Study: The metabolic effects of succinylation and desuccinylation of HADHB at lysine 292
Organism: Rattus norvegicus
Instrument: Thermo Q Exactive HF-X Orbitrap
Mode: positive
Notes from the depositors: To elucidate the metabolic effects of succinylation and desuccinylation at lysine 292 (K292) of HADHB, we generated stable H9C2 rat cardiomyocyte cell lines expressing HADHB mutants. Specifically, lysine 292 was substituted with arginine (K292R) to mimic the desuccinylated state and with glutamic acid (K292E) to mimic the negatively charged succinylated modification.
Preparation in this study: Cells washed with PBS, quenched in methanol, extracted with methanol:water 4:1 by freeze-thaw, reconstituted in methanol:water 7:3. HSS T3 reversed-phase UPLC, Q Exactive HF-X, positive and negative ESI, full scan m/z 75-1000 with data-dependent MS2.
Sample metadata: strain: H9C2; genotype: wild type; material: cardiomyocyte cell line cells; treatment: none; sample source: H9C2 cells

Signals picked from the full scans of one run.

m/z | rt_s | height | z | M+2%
546.356 | 407 | 1.5e7 | 1 | -
321.171 | 408 | 7.0e7 | 1 | -
145.065 | 408 | 4.6e7 | 1 | -
454.292 | 408 | 2.4e7 | 1 | -
341.268 | 408 | 1.4e7 | 1 | -
496.341 | 409 | 4.2e8 | 1 | 5
761.593 | 410 | 4.7e7 | - | -
391.285 | 410 | 2.2e7 | 1 | -
296.185 | 411 | 1.2e7 | 1 | -
746.567 | 413 | 1.5e7 | - | -
761.583 | 413 | 4.8e7 | - | -
349.259 | 413 | 1.7e7 | 1 | -
235.169 | 413 | 1.4e7 | 1 | -
480.306 | 414 | 2.5e7 | 1 | -
714.569 | 415 | 4.4e7 | 1 | 19
522.356 | 416 | 2.0e8 | 1 | -
438.298 | 416 | 8.5e7 | 1 | -
410.311 | 416 | 3.5e7 | 1 | -
426.360 | 416 | 2.5e7 | 1 | -
366.286 | 416 | 2.5e7 | 1 | -
454.339 | 416 | 1.4e7 | 1 | -
670.545 | 416 | 4.3e7 | 1 | 11
480.345 | 416 | 2.9e7 | 1 | -
704.515 | 416 | 1.2e7 | - | -
308.279 | 417 | 4.5e8 | 1 | -
313.235 | 417 | 1.2e8 | 1 | -
572.439 | 417 | 8.6e7 | 1 | -
616.464 | 417 | 4.0e7 | - | -
247.227 | 417 | 3.2e7 | - | -
329.209 | 417 | 1.4e7 | - | -
484.383 | 418 | 5.8e8 | 1 | 6
291.252 | 418 | 5.5e8 | 1 | -
528.412 | 418 | 2.0e8 | 1 | -
533.364 | 418 | 5.8e7 | 1 | -
467.358 | 418 | 5.4e7 | 1 | -
505.312 | 418 | 2.6e7 | - | -
151.096 | 418 | 2.0e7 | - | -
577.389 | 418 | 1.7e7 | - | -
335.278 | 419 | 1.1e9 | 1 | 3
423.331 | 419 | 2.3e8 | 1 | 4
489.341 | 419 | 1.6e8 | 1 | -
379.304 | 419 | 7.8e8 | 1 | 4
403.298 | 419 | 2.9e7 | - | -
195.123 | 419 | 2.5e7 | - | -
401.286 | 420 | 7.6e8 | 1 | -
445.312 | 420 | 5.4e8 | 1 | 4
357.260 | 420 | 2.5e8 | - | -
417.259 | 420 | 8.3e7 | 1 | 11
461.289 | 420 | 6.3e7 | 1 | 10
239.149 | 420 | 2.3e7 | - | -
396.331 | 421 | 2.3e9 | 1 | 4
440.360 | 421 | 1.3e9 | 1 | 4
424.362 | 421 | 2.7e7 | 1 | -
380.337 | 421 | 1.7e7 | 1 | -
468.392 | 421 | 1.7e7 | 1 | -
99.084 | 421 | 1.6e7 | - | -
352.307 | 422 | 9.3e8 | 1 | 3
99.080 | 422 | 1.9e7 | - | -
110.087 | 422 | 1.2e7 | - | -
373.235 | 422 | 3.6e7 | - | -
358.263 | 423 | 4.9e7 | - | -
670.545 | 425 | 4.9e7 | 1 | 9
104.107 | 425 | 6.5e7 | 1 | -
718.524 | 429 | 1.4e7 | 1 | -
630.476 | 430 | 7.2e7 | 1 | 8
674.504 | 430 | 3.1e7 | 1 | 17
542.423 | 431 | 2.1e8 | 1 | 6
586.453 | 431 | 1.1e8 | 1 | -
547.378 | 431 | 6.5e7 | 1 | -
563.352 | 431 | 1.7e7 | 1 | -
498.401 | 431 | 3.4e8 | 1 | 5
454.375 | 431 | 3.2e8 | 1 | 5
503.351 | 431 | 1.0e8 | 1 | 6
415.303 | 431 | 4.4e7 | 1 | -
519.329 | 431 | 2.0e7 | 1 | -
678.480 | 431 | 1.8e7 | - | -
393.320 | 431 | 1.4e7 | 1 | -
437.346 | 431 | 1.4e7 | 1 | -
459.326 | 432 | 9.9e7 | 1 | 5
410.346 | 432 | 9.3e7 | 1 | 4
590.429 | 432 | 6.4e7 | - | -
634.454 | 432 | 3.6e7 | - | -
475.305 | 432 | 1.7e7 | 1 | -
546.398 | 433 | 8.5e7 | - | -
502.373 | 433 | 8.3e7 | - | -
458.347 | 433 | 5.8e7 | - | -
551.354 | 433 | 2.5e7 | 1 | 6
595.381 | 433 | 1.7e7 | 1 | 8
507.329 | 434 | 3.0e7 | 1 | 5
463.303 | 434 | 1.6e7 | 1 | -
816.642 | 439 | 1.4e7 | 1 | 12
688.522 | 441 | 2.9e7 | 1 | -
600.466 | 442 | 9.1e7 | 1 | 7
644.496 | 442 | 5.1e7 | 1 | 9
649.451 | 442 | 1.8e7 | 1 | 8
621.398 | 442 | 1.3e7 | 1 | 17
556.440 | 443 | 1.5e8 | 1 | 7
561.398 | 443 | 8.0e7 | 1 | 6
605.425 | 443 | 3.6e7 | 1 | 8
512.415 | 443 | 2.1e8 | 1 | 5
517.369 | 443 | 9.8e7 | 1 | 6
533.344 | 443 | 2.5e7 | 1 | 11
577.374 | 443 | 1.9e7 | 1 | 13
468.390 | 444 | 1.3e8 | 1 | 5
473.342 | 445 | 8.6e7 | 1 | 5
380.337 | 445 | 2.6e7 | 1 | -
489.318 | 445 | 2.0e7 | 1 | 10
385.293 | 445 | 1.6e7 | 1 | -
363.309 | 445 | 1.6e7 | 1 | 4
424.362 | 446 | 7.0e7 | 1 | 4
429.318 | 446 | 5.9e7 | 1 | 3
407.338 | 446 | 1.7e7 | 1 | 4
746.566 | 452 | 1.2e7 | 1 | -
702.532 | 453 | 2.4e7 | - | -
658.509 | 454 | 4.0e7 | 1 | 9
663.462 | 454 | 1.9e7 | 1 | 10
614.481 | 455 | 6.4e7 | 1 | 9
619.441 | 455 | 3.4e7 | 1 | 8
570.459 | 455 | 1.1e8 | 1 | 7
575.413 | 455 | 6.0e7 | 1 | 7
591.385 | 455 | 1.6e7 | 1 | 13
526.430 | 456 | 8.9e7 | 1 | 7
547.359 | 456 | 1.4e7 | 1 | 12
531.386 | 457 | 7.4e7 | 1 | 6
733.546 | 458 | 1.2e7 | 1 | 15
487.360 | 459 | 3.7e7 | 1 | 4
482.403 | 459 | 2.2e7 | 1 | 5
517.369 | 459 | 1.7e7 | 1 | 6
473.342 | 460 | 1.8e7 | 1 | 6
468.390 | 461 | 2.1e7 | 1 | 6
424.362 | 461 | 1.5e7 | 1 | 4
429.317 | 461 | 1.3e7 | 1 | 4
716.551 | 468 | 2.5e7 | 1 | 12
760.579 | 468 | 1.8e7 | 1 | 13
721.507 | 468 | 1.2e7 | 1 | 10
672.525 | 469 | 4.0e7 | 1 | 10
677.485 | 470 | 1.9e7 | 1 | 13
628.501 | 471 | 6.9e7 | 1 | 8
633.452 | 471 | 4.4e7 | 1 | 8
649.425 | 471 | 1.3e7 | 1 | 14
584.476 | 471 | 7.9e7 | 1 | 7
589.429 | 471 | 6.3e7 | 1 | 7
605.401 | 471 | 1.6e7 | 1 | 12
540.448 | 474 | 2.1e7 | 1 | 7
531.385 | 474 | 1.9e7 | 1 | 6
575.413 | 474 | 1.3e7 | 1 | 7
545.405 | 475 | 7.6e7 | 1 | 6
501.377 | 477 | 3.3e7 | 1 | 6
496.419 | 478 | 1.2e7 | 1 | 5
124.087 | 481 | 2.1e7 | - | -
735.523 | 486 | 1.2e7 | 1 | 10
686.539 | 487 | 1.4e7 | 1 | 8
691.499 | 488 | 2.4e7 | 1 | 9
642.516 | 489 | 1.7e7 | 1 | 8
124.087 | 489 | 3.5e8 | 1 | -
369.352 | 489 | 1.5e7 | - | -
647.469 | 490 | 3.2e7 | 1 | 9
603.447 | 494 | 2.7e7 | 1 | 8
598.489 | 494 | 1.2e7 | 1 | 8
559.418 | 498 | 1.9e7 | 1 | 6
788.611 | 507 | 1.4e7 | 1 | 12
749.542 | 508 | 2.0e7 | 1 | 11
744.578 | 508 | 2.2e7 | 1 | 14
700.557 | 510 | 3.6e7 | 1 | 10
705.509 | 511 | 3.6e7 | 1 | 9
661.485 | 515 | 2.9e7 | 1 | 9
656.527 | 515 | 2.8e7 | 1 | 10
612.507 | 518 | 1.5e7 | - | -
782.571 | 524 | 1.5e8 | 1 | 28
118.087 | 524 | 1.1e8 | - | -
808.584 | 524 | 8.5e7 | 1 | -
617.459 | 524 | 8.1e7 | 1 | -
105.043 | 524 | 7.3e7 | - | -
754.533 | 524 | 7.2e7 | 1 | -
810.600 | 524 | 6.8e7 | 1 | 15
780.552 | 524 | 5.6e7 | 1 | -
756.552 | 524 | 4.8e7 | 1 | -
120.102 | 524 | 4.3e7 | - | -
140.068 | 524 | 3.6e7 | - | -
804.551 | 524 | 3.5e7 | - | -
806.564 | 524 | 3.1e7 | - | -
357.260 | 524 | 2.4e7 | - | -
772.523 | 524 | 2.1e7 | - | -
834.592 | 524 | 1.5e7 | 1 | -
749.531 | 524 | 1.4e7 | - | -
774.534 | 524 | 1.3e7 | 1 | -
794.569 | 524 | 1.3e7 | - | -
792.589 | 524 | 1.3e7 | - | -
633.434 | 524 | 1.2e7 | - | -
104.993 | 525 | 1.5e8 | - | -
413.266 | 525 | 6.0e7 | 1 | -
732.554 | 525 | 5.1e7 | 1 | -
786.602 | 525 | 4.6e7 | 1 | -
758.568 | 525 | 4.0e7 | 1 | -
734.570 | 525 | 2.7e7 | 1 | -
788.612 | 525 | 2.5e7 | - | -
278.954 | 525 | 2.1e7 | - | -
429.241 | 525 | 1.8e7 | 1 | -
222.006 | 525 | 1.7e7 | - | -
237.978 | 525 | 1.3e7 | - | -
102.034 | 526 | 5.0e8 | - | -
111.519 | 526 | 2.4e8 | 1 | 2
199.001 | 526 | 2.0e8 | - | -
181.028 | 526 | 1.7e8 | 1 | -
94.046 | 526 | 1.6e8 | - | -
122.547 | 526 | 1.2e8 | - | -
200.996 | 526 | 7.1e7 | - | -
90.507 | 526 | 5.9e7 | - | -
199.999 | 526 | 5.8e7 | - | -
760.580 | 526 | 5.8e7 | - | -
391.285 | 526 | 3.7e7 | 1 | -
91.006 | 526 | 2.7e7 | - | -
222.055 | 526 | 2.6e7 | - | -
140.002 | 526 | 2.4e7 | - | -
165.051 | 526 | 2.4e7 | - | -
95.044 | 526 | 2.4e7 | - | -
91.505 | 526 | 2.3e7 | - | -
94.546 | 526 | 1.9e7 | - | -
82.538 | 526 | 1.5e7 | - | -
123.049 | 526 | 1.5e7 | - | -
123.041 | 526 | 1.5e7 | - | -
111.021 | 527 | 8.0e8 | - | -
112.018 | 527 | 3.0e8 | 1 | 5
131.534 | 527 | 2.0e8 | - | -
109.522 | 527 | 9.4e7 | - | -
760.590 | 527 | 8.7e7 | 1 | -
132.531 | 527 | 8.2e7 | - | -
139.988 | 527 | 6.4e7 | 1 | 41
703.573 | 527 | 5.8e7 | 1 | -
139.018 | 527 | 5.7e7 | - | -
113.017 | 527 | 4.6e7 | - | -
156.991 | 527 | 4.5e7 | - | -
102.536 | 527 | 4.0e7 | - | -
90.527 | 527 | 3.8e7 | - | -
196.004 | 527 | 2.5e7 | - | -
181.015 | 527 | 2.3e7 | - | -
132.036 | 527 | 2.2e7 | - | -
750.546 | 527 | 2.2e7 | 1 | -
705.590 | 527 | 2.0e7 | 1 | -
120.026 | 527 | 1.8e7 | - | -
724.526 | 527 | 1.7e7 | - | -
158.986 | 527 | 1.7e7 | - | -
100.012 | 527 | 1.7e7 | - | -
97.992 | 527 | 1.5e7 | - | -
524.373 | 527 | 1.4e7 | - | -
399.767 | 527 | 1.4e7 | 2 | -
89.009 | 527 | 1.4e7 | - | -
400.764 | 527 | 1.2e7 | 2 | -
242.284 | 527 | 1.2e7 | - | -
752.561 | 527 | 1.2e7 | - | -
403.360 | 527 | 8.9e7 | 1 | 4
114.066 | 527 | 1.8e7 | - | -
130.050 | 528 | 1.3e7 | - | -
151.005 | 530 | 1.9e7 | - | -
83.061 | 530 | 1.3e8 | - | -
89.507 | 538 | 8.9e7 | - | -
89.507 | 541 | 9.6e7 | - | -
187.045 | 542 | 2.2e7 | 1 | -
110.021 | 544 | 7.2e8 | - | -
109.023 | 544 | 4.9e7 | - | -
196.017 | 544 | 2.4e7 | - | -
154.990 | 545 | 1.9e8 | 1 | -
152.995 | 545 | 1.3e7 | - | -
89.507 | 545 | 1.1e8 | - | -
98.513 | 545 | 9.9e7 | - | -
110.522 | 545 | 6.4e7 | - | -
89.507 | 548 | 9.1e7 | - | -
126.033 | 549 | 1.4e7 | - | -
234.957 | 550 | 2.3e7 | 1 | -
89.507 | 571 | 3.8e7 | - | -
83.061 | 575 | 9.4e7 | - | -
84.081 | 577 | 1.2e7 | - | -
83.061 | 578 | 8.0e7 | - | -
84.081 | 579 | 1.1e7 | - | -
83.061 | 581 | 7.5e7 | - | -
84.081 | 587 | 1.3e7 | - | -
84.081 | 593 | 1.3e7 | - | -
